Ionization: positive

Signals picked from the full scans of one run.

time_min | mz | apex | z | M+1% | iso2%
2.65 | 110.020 | 8.1e0 | - | - | -
2.65 | 157.130 | 8.1e0 | - | - | -
2.66 | 203.141 | 4.5e1 | - | - | -
2.66 | 370.002 | 3.4e1 | - | - | -
2.66 | 195.122 | 2.0e1 | - | - | -
2.67 | 281.150 | 5.2e1 | - | - | -
2.68 | 165.056 | 1.4e1 | - | - | -
2.69 | 100.508 | 9.1e0 | - | - | -
2.70 | 441.161 | 1.8e1 | - | - | -
2.70 | 114.977 | 1.3e1 | - | - | -
2.71 | 202.111 | 1.8e1 | - | - | -
2.72 | 113.967 | 6.0e1 | - | - | -
2.72 | 111.021 | 2.4e1 | - | - | -
2.72 | 132.104 | 7.5e0 | - | - | -
2.75 | 102.092 | 2.2e1 | - | - | -
2.79 | 308.090 | 4.5e1 | - | - | -
2.79 | 111.976 | 1.3e1 | - | - | -
2.82 | 130.971 | 4.0e1 | - | - | -
2.82 | 100.510 | 7.8e0 | - | - | -
2.85 | 233.155 | 5.1e1 | - | - | -
2.85 | 159.032 | 3.0e1 | - | - | -
2.85 | 132.104 | 1.5e1 | - | - | -
2.85 | 139.022 | 8.1e0 | - | - | -
2.86 | 112.962 | 1.1e1 | - | - | -
2.88 | 186.960 | 2.3e1 | - | - | -
2.88 | 130.969 | 4.4e1 | - | - | -
2.88 | 154.996 | 2.0e1 | - | - | -
2.90 | 102.095 | 2.0e1 | - | - | -
2.90 | 102.015 | 1.0e1 | - | - | -
2.91 | 128.954 | 4.5e1 | - | - | -
2.93 | 135.104 | 2.7e1 | - | - | -
2.93 | 111.024 | 2.2e1 | - | - | -
2.93 | 335.122 | 1.5e1 | - | - | -
2.93 | 243.139 | 4.1e1 | - | - | -
2.93 | 328.201 | 2.1e1 | - | - | -
2.93 | 158.005 | 1.4e1 | - | - | -
2.95 | 168.068 | 7.6e0 | - | - | -
2.97 | 112.019 | 9.3e0 | - | - | -
2.98 | 186.959 | 2.2e1 | - | - | -
2.99 | 145.060 | 8.1e0 | - | - | -
2.99 | 141.963 | 5.5e1 | - | - | -
2.99 | 113.966 | 5.3e1 | - | - | -
2.99 | 155.000 | 1.7e1 | - | - | -
2.99 | 114.968 | 1.4e1 | - | - | -
3.00 | 111.021 | 2.2e1 | - | - | -
3.03 | 298.098 | 2.8e1 | - | - | -
3.04 | 113.968 | 4.7e1 | - | - | -
3.06 | 501.131 | 6.1e1 | - | - | -
3.06 | 102.092 | 2.1e1 | - | - | -
3.06 | 117.939 | 9.8e0 | - | - | -
3.06 | 182.981 | 9.1e0 | - | - | -
3.09 | 128.955 | 4.4e1 | - | - | -
3.11 | 112.959 | 1.3e1 | - | - | -
3.11 | 129.953 | 7.9e0 | - | - | -
3.15 | 229.161 | 3.1e1 | - | - | -
3.16 | 130.968 | 4.4e1 | - | - | -
3.17 | 112.016 | 1.1e1 | - | - | -
3.18 | 110.019 | 1.1e1 | - | - | -
3.21 | 237.081 | 1.0e1 | - | - | -
3.23 | 307.172 | 5.7e1 | - | - | -
3.23 | 406.139 | 4.2e1 | - | - | -
3.23 | 186.961 | 3.1e1 | - | - | -
3.23 | 207.073 | 2.2e1 | - | - | -
3.23 | 182.991 | 8.8e0 | - | - | -
3.25 | 155.004 | 1.7e1 | - | - | -
3.26 | 114.971 | 1.4e1 | - | - | -
3.26 | 112.960 | 1.2e1 | - | - | -
3.29 | 360.234 | 1.5e1 | - | - | -
3.30 | 158.005 | 1.7e1 | - | - | -
3.31 | 338.098 | 2.1e1 | - | - | -
3.31 | 145.931 | 1.2e1 | - | - | -
3.33 | 625.147 | 8.1e0 | - | - | -
3.36 | 232.180 | 1.8e1 | - | - | -
3.37 | 186.960 | 2.6e1 | - | - | -
3.37 | 346.243 | 1.0e1 | - | - | -
3.38 | 128.955 | 4.3e1 | - | - | -
3.38 | 182.988 | 9.5e0 | - | - | -
3.39 | 524.739 | 1.3e1 | - | - | -
3.40 | 117.936 | 1.0e1 | - | - | -
3.41 | 551.928 | 2.7e1 | - | - | -
3.42 | 114.977 | 1.1e1 | - | - | -
3.42 | 142.963 | 8.1e0 | - | - | -
3.43 | 111.022 | 2.7e1 | - | - | -
3.43 | 147.047 | 2.3e1 | - | - | -
3.45 | 112.019 | 1.3e1 | - | - | -
3.45 | 114.971 | 9.1e0 | - | - | -
3.45 | 100.510 | 9.1e0 | - | - | -
3.46 | 158.007 | 1.6e1 | - | - | -
3.47 | 128.956 | 3.8e1 | - | - | -
3.47 | 102.015 | 9.3e0 | - | - | -
3.48 | 227.183 | 9.1e0 | - | - | -
3.48 | 279.139 | 1.8e1 | - | - | -
3.49 | 145.934 | 1.4e1 | - | - | -
3.49 | 112.021 | 8.1e0 | - | - | -
3.51 | 128.954 | 4.9e1 | - | - | -
3.52 | 128.957 | 4.1e1 | - | - | -
3.52 | 259.106 | 1.6e1 | - | - | -
3.53 | 186.960 | 2.8e1 | - | - | -
3.53 | 102.094 | 2.0e1 | - | - | -
3.55 | 334.041 | 4.9e1 | - | - | -
3.56 | 347.143 | 5.2e1 | - | - | -
3.56 | 115.967 | 9.9e0 | - | - | -
3.56 | 162.023 | 8.1e0 | - | - | -
3.58 | 457.112 | 2.9e1 | - | - | -
3.59 | 147.050 | 9.1e0 | - | - | -
3.61 | 580.151 | 5.5e1 | - | - | -
3.61 | 613.135 | 5.3e1 | - | - | -
3.61 | 111.984 | 1.4e1 | - | - | -
3.61 | 681.101 | 1.1e1 | - | - | -
3.61 | 110.020 | 1.1e1 | - | - | -
3.64 | 436.184 | 5.7e1 | 1 | 26 | -
3.64 | 156.970 | 1.1e1 | - | - | -
3.65 | 117.957 | 8.3e0 | - | - | -
3.67 | 727.215 | 2.1e1 | - | - | -
3.67 | 444.227 | 1.9e1 | - | - | -
3.67 | 143.964 | 1.0e1 | - | - | -
3.67 | 114.965 | 8.1e0 | - | - | -
3.68 | 191.147 | 2.1e1 | - | - | -
3.69 | 186.957 | 3.4e1 | - | - | -
3.69 | 155.000 | 1.7e1 | - | - | -
3.69 | 359.238 | 8.1e0 | - | - | -
3.70 | 141.961 | 5.4e1 | - | - | -
3.71 | 401.179 | 3.5e1 | - | - | -
3.71 | 186.963 | 3.1e1 | - | - | -
3.73 | 117.940 | 8.1e0 | - | - | -
3.75 | 102.095 | 1.8e1 | - | - | -
3.76 | 668.354 | 8.1e0 | - | - | -
3.80 | 634.066 | 6.1e1 | - | - | -
3.80 | 603.143 | 5.4e1 | 1 | 30 | -
3.80 | 681.078 | 4.8e1 | 1 | 32 | 28
3.81 | 680.082 | 4.8e1 | - | - | -
3.81 | 597.153 | 4.5e1 | - | - | -
3.81 | 564.154 | 3.6e1 | - | - | -
3.81 | 130.972 | 3.5e1 | - | - | -
3.81 | 338.558 | 2.8e1 | - | - | -
3.81 | 1794.375 | 2.4e1 | 1 | 108 | -
3.81 | 338.551 | 3.2e1 | 1 | 36 | -
3.81 | 924.146 | 1.7e1 | - | - | -
3.81 | 724.072 | 1.7e1 | - | - | -
3.81 | 615.161 | 1.3e1 | - | - | -
3.82 | 680.071 | 4.7e1 | - | - | -
3.82 | 318.040 | 2.6e1 | - | - | -
3.83 | 113.965 | 5.4e1 | - | - | -
3.85 | 727.211 | 1.9e1 | - | - | -
3.86 | 614.153 | 2.9e1 | - | - | -
3.87 | 422.160 | 3.0e1 | - | - | -
3.87 | 600.112 | 2.5e1 | - | - | -
3.87 | 114.973 | 1.2e1 | - | - | -
3.87 | 110.020 | 1.2e1 | - | - | -
3.87 | 100.508 | 1.0e1 | - | - | -
3.88 | 619.090 | 2.8e1 | - | - | -
3.92 | 524.146 | 1.3e1 | - | - | -
3.92 | 209.159 | 5.5e1 | - | - | -
3.92 | 115.965 | 8.1e0 | - | - | -
3.93 | 627.167 | 2.3e1 | - | - | -
3.94 | 545.043 | 2.4e1 | - | - | -
3.94 | 667.089 | 1.7e1 | - | - | -
3.95 | 130.970 | 4.2e1 | 1 | 10 | -
3.95 | 130.009 | 1.2e1 | - | - | -
3.96 | 169.984 | 1.7e1 | - | - | -
3.97 | 757.221 | 2.6e1 | - | - | -
3.97 | 112.016 | 1.6e1 | - | - | -
3.97 | 640.281 | 4.7e1 | - | - | -
3.97 | 186.960 | 3.3e1 | - | - | -
3.98 | 111.021 | 3.2e1 | - | - | -
3.98 | 728.228 | 2.7e1 | - | - | -
3.98 | 102.096 | 2.0e1 | - | - | -
3.99 | 154.999 | 1.4e1 | - | - | -
4.00 | 158.006 | 1.5e1 | - | - | -
4.01 | 581.152 | 6.0e1 | - | - | -
4.01 | 155.004 | 1.4e1 | - | - | -
4.03 | 209.157 | 4.9e1 | - | - | -
4.03 | 130.968 | 4.6e1 | - | - | -
4.03 | 610.277 | 2.6e1 | - | - | -
4.03 | 406.175 | 9.1e0 | - | - | -
4.03 | 111.986 | 1.2e1 | - | - | -
4.03 | 145.931 | 1.1e1 | - | - | -
4.05 | 112.018 | 1.4e1 | - | - | -
4.05 | 636.092 | 8.1e0 | - | - | -
4.06 | 591.616 | 4.1e1 | - | - | -
4.06 | 330.553 | 3.0e1 | - | - | -
4.06 | 603.109 | 1.9e1 | - | - | -
4.06 | 280.035 | 1.4e1 | - | - | -
4.06 | 416.239 | 9.1e0 | - | - | -
4.08 | 310.040 | 2.2e1 | - | - | -
4.09 | 293.066 | 2.9e1 | - | - | -
4.09 | 112.960 | 1.1e1 | - | - | -
4.10 | 102.014 | 1.0e1 | - | - | -
4.12 | 431.106 | 3.6e1 | - | - | -
4.12 | 840.095 | 1.5e1 | - | - | -
4.12 | 145.937 | 1.2e1 | - | - | -
4.13 | 169.979 | 1.2e1 | - | - | -
4.13 | 143.961 | 9.1e0 | - | - | -
4.16 | 593.117 | 3.3e1 | - | - | -
4.16 | 610.272 | 2.6e1 | - | - | -
4.16 | 588.147 | 1.9e1 | - | - | -
4.17 | 619.087 | 5.4e1 | - | - | -
4.17 | 1182.233 | 5.2e1 | - | - | -
4.17 | 592.123 | 4.5e1 | 2 | 38 | -
4.17 | 115.964 | 1.1e1 | - | - | -
